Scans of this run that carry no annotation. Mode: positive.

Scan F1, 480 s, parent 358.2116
<mass_to_charge>81.0635 115.9651 147.9540 149.9472 157.9602 176.9718 179.9641 193.0451 196.9763 236.9886 246.1096 255.8592 276.1678 331.3163</mass_to_charge>
<rel>19 43 20 22 17 100 22 27 17 22 18 19 17 17</rel>

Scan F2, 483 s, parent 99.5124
<mass_to_charge>78.9986 84.9390 88.0044 88.9992 94.0425 97.0097 97.9600 98.0049</mass_to_charge>
<rel>16 7 40 9 6 100 7 24</rel>

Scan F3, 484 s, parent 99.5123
<mass_to_charge>78.9984 88.0047 88.9988 97.0098 98.0066</mass_to_charge>
<rel>13 56 7 100 6</rel>

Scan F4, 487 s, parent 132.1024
<mass_to_charge>86.0954 87.1001 88.0044 98.0215 100.0167 107.0116 115.9641 115.9899 118.9662 132.1038</mass_to_charge>
<rel>100 4 14 6 13 18 7 4 4 63</rel>

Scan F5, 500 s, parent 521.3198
<mass_to_charge>81.0676 149.0597 175.1176 193.1374 225.1122 226.1136 231.0037 264.2745 318.2506 501.4648 502.4654 518.4312 519.3720 521.3256</mass_to_charge>
<rel>5 4 3 3 18 4 4 4 3 5 4 4 13 100</rel>

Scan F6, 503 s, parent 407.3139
<mass_to_charge>81.0719 95.0859 97.0268 107.0866 109.1012 121.1011 149.1317 175.1569 189.0899 205.1234 213.1160 274.1925 333.2731 407.3171</mass_to_charge>
<rel>7 6 9 9 10 6 7 7 11 6 6 7 6 100</rel>

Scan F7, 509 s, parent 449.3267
<mass_to_charge>91.0587 105.0340 149.0604 150.0635 163.0747 269.2486 283.2652 284.2692</mass_to_charge>
<rel>3 24 100 5 5 9 97 17</rel>

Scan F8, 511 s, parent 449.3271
<mass_to_charge>105.0336 149.0598 150.0648 163.0762 269.2505 283.2651 284.2683</mass_to_charge>
<rel>18 100 4 6 6 86 12</rel>

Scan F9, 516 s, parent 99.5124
<mass_to_charge>76.9313 78.9999 79.9999 88.0048 89.0031 93.0010 97.0099 97.9541 98.0054</mass_to_charge>
<rel>3 15 4 58 11 8 100 4 35</rel>

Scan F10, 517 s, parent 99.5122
<mass_to_charge>78.9979 88.0033 89.0012 97.0095 97.9984</mass_to_charge>
<rel>10 24 23 100 8</rel>

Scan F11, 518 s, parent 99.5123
<mass_to_charge>78.9986 88.0034 88.1204 89.0023 92.9473 96.9894 97.0092 97.9904 98.0066</mass_to_charge>
<rel>13 29 6 46 13 25 100 17 11</rel>

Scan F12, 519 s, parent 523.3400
<mass_to_charge>123.1057 133.1085 135.0857 163.0747 187.9967 264.2711 281.0358 290.1677 445.3659 466.2414 521.3082 521.3849 521.4606 523.3412</mass_to_charge>
<rel>1 1 1 1 1 2 1 1 1 1 11 1 1 100</rel>

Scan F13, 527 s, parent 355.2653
<mass_to_charge>85.1011 117.0696 119.0848 133.1049 135.1209 137.1012 143.0882 147.1190 169.1083 187.1497 213.1645 303.8990 307.1186 355.2682</mass_to_charge>
<rel>8 9 11 10 13 9 8 16 9 10 10 8 8 100</rel>

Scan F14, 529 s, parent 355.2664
<mass_to_charge>119.0872 136.1216 146.1064 159.1161 185.1260 197.1296 199.1551 211.1454 245.1589 254.1990 262.1910 275.1994 337.2582 355.2625</mass_to_charge>
<rel>11 7 9 8 8 7 7 7 19 8 13 9 17 100</rel>

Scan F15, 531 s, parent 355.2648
<mass_to_charge>109.0988 119.0890 131.0866 133.1015 133.9751 145.1010 157.1010 185.1321 187.1510 191.1772 213.1636 239.1805 353.3607 355.2662</mass_to_charge>
<rel>12 11 15 13 11 14 12 14 12 10 13 17 14 100</rel>

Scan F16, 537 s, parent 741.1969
<mass_to_charge>99.0801 117.0914 149.0448 167.0552 225.0432 239.0971 262.2543 281.0483 299.0629 300.0617 359.0310 415.0311 429.0866 503.1096</mass_to_charge>
<rel>16 41 26 37 26 35 63 31 100 19 38 18 16 16</rel>

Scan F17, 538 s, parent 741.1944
<mass_to_charge>108.0858 117.0914 147.0655 149.0439 167.0571 175.1347 225.0432 239.0930 281.0504 299.0627 300.0637 359.0316 415.0376 429.0889</mass_to_charge>
<rel>13 19 18 30 34 18 23 24 21 100 24 32 18 26</rel>

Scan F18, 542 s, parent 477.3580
<mass_to_charge>81.0706 95.0843 105.0335 106.0367 135.1112 149.0601 163.0772 164.0764 297.2807 298.2819 307.1146 311.2951 312.2999 363.1679</mass_to_charge>
<rel>6 3 45 4 4 39 100 8 89 23 4 7 5 8</rel>

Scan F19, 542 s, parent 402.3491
<mass_to_charge>83.0845 121.0628 136.0511 137.0595 138.0671 149.1000 150.0673 151.0756 163.0766 177.0927 191.8734 283.2698 352.6738 402.3513</mass_to_charge>
<rel>6 7 26 31 8 5 5 4 16 24 3 4 8 100</rel>

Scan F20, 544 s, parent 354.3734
<mass_to_charge>81.0667 83.0108 83.0877 88.0748 127.0176 133.0802 145.9936 151.1503 172.0302 177.1338 180.9954 186.0534 264.2817 354.3769</mass_to_charge>
<rel>5 4 4 20 4 5 4 5 5 5 5 5 5 100</rel>

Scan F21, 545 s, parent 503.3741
<mass_to_charge>81.0688 83.0855 97.0995 105.0328 121.1029 163.0760 164.0804 323.2961 324.2999 500.3415</mass_to_charge>
<rel>3 4 5 38 5 100 10 90 15 6</rel>

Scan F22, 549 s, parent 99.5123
<mass_to_charge>84.9527 88.0045 97.0092 98.0036</mass_to_charge>
<rel>4 12 100 19</rel>

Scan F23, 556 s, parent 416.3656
<mass_to_charge>119.0852 121.0644 122.0711 123.0805 135.0804 150.0683 151.0759 152.0797 164.0860 177.0898 191.1074 416.3662</mass_to_charge>
<rel>3 3 3 9 6 11 89 10 4 9 19 100</rel>

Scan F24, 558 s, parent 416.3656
<mass_to_charge>121.0645 122.0723 123.0807 135.0818 150.0686 151.0758 152.0811 165.0936 177.0926 191.1073 205.1198 416.3666</mass_to_charge>
<rel>2 2 5 2 9 56 9 2 3 14 2 100</rel>

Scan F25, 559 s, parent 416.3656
<mass_to_charge>95.0845 122.0699 123.0806 135.0797 150.0676 151.0759 152.0818 176.0834 177.0922 191.1081 205.1222 416.3671</mass_to_charge>
<rel>2 2 6 2 9 66 8 2 5 15 3 100</rel>

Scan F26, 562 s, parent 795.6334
<mass_to_charge>81.0309 87.0436 175.1302 227.2055 264.2663 283.2653 309.2799 310.2846 468.3089 525.3596 737.5062 792.5989 793.5964 795.6323</mass_to_charge>
<rel>6 6 8 13 4 10 5 4 4 4 5 13 7 100</rel>

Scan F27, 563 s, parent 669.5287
<mass_to_charge>80.9472 95.0495 117.0919 175.1473 189.0916 209.0299 309.2762 355.0742 369.3537 395.3054 650.6155 667.1454 667.5378 669.5277</mass_to_charge>
<rel>2 2 2 2 2 2 2 2 2 2 3 2 3 100</rel>

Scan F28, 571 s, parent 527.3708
<mass_to_charge>89.0584 236.2387 250.2545 251.2587 264.2413 264.2708 268.2610 268.2994 269.2690 506.4947 507.5001 524.4331 525.2941 527.3704</mass_to_charge>
<rel>3 4 35 5 4 5 4 8 4 9 4 3 5 100</rel>

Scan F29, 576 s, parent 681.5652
<mass_to_charge>127.0734 132.1017 189.1672 192.1879 215.1536 219.1379 221.1345 283.2613 284.2659 309.2805 339.2953 365.1401 396.3431 681.5648</mass_to_charge>
<rel>1 3 1 1 1 1 1 4 3 9 1 3 3 100</rel>

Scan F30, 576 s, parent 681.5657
<mass_to_charge>85.1039 115.0687 128.0597 132.1030 227.1999 254.2486 284.2748 309.2785 310.3000 340.1888 342.1783 365.1343 366.1406 681.5655</mass_to_charge>
<rel>1 2 2 2 2 1 2 17 1 1 1 2 2 100</rel>

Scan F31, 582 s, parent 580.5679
<mass_to_charge>227.2001 236.2384 250.2550 251.2572 252.2645 254.2457 264.2698 265.2727 278.2827 282.2827 544.5387 562.5550 563.5606 564.5607</mass_to_charge>
<rel>7 26 39 8 6 5 100 20 9 14 8 43 21 4</rel>

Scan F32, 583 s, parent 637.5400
<mass_to_charge>81.0687 262.2522 263.2584 283.2592 284.2681 285.2726 309.2795 339.1821 357.1941 359.1902 601.5848 618.5866 635.5315 637.5380</mass_to_charge>
<rel>3 8 4 7 4 3 8 9 4 3 3 7 3 100</rel>

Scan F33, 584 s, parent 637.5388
<mass_to_charge>95.0871 117.0902 170.9922 255.2327 262.2560 277.2203 283.2654 309.2793 310.2866 337.1715 339.1762 357.2848 600.5724 637.5395</mass_to_charge>
<rel>3 2 2 4 5 2 8 9 4 2 2 2 3 100</rel>

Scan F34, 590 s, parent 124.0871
<mass_to_charge>115.9637 124.0872</mass_to_charge>
<rel>4 100</rel>

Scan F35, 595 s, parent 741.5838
<mass_to_charge>81.0301 255.2306 309.2833 380.2486 389.2552 397.3868 438.2840 467.3070 467.8230 496.8243 525.3455 554.3650 739.6051 741.5879</mass_to_charge>
<rel>5 4 3 4 3 3 3 4 3 4 4 3 13 100</rel>

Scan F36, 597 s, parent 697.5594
<mass_to_charge>85.1017 86.0942 101.0664 132.1034 202.9987 255.2341 305.2554 309.2798 375.1778 447.2260 695.4742 695.5904 695.9866 697.5613</mass_to_charge>
<rel>2 2 1 5 1 2 1 2 1 1 2 4 1 100</rel>

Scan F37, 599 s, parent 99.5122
<mass_to_charge>78.9994 80.9385 83.0857 88.0043 89.0024 97.0094</mass_to_charge>
<rel>23 12 7 59 28 100</rel>

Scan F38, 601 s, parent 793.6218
<mass_to_charge>80.9468 135.0020 143.0010 158.9646 216.1024 224.8506 226.9562 327.2305 723.6113 744.8467 776.1809 777.5585 790.6266 793.6224</mass_to_charge>
<rel>2 3 2 2 2 2 2 1 1 2 2 1 2 100</rel>

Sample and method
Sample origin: Homo sapiens
Acquired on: maXis
This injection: material: stool; extract: ethanol extraction; recent antibiotic use: <1 month; clinical group: rotavirus vaccine non-responder
Data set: CMI - UVA Fecal Metabolomics 10.11.2018
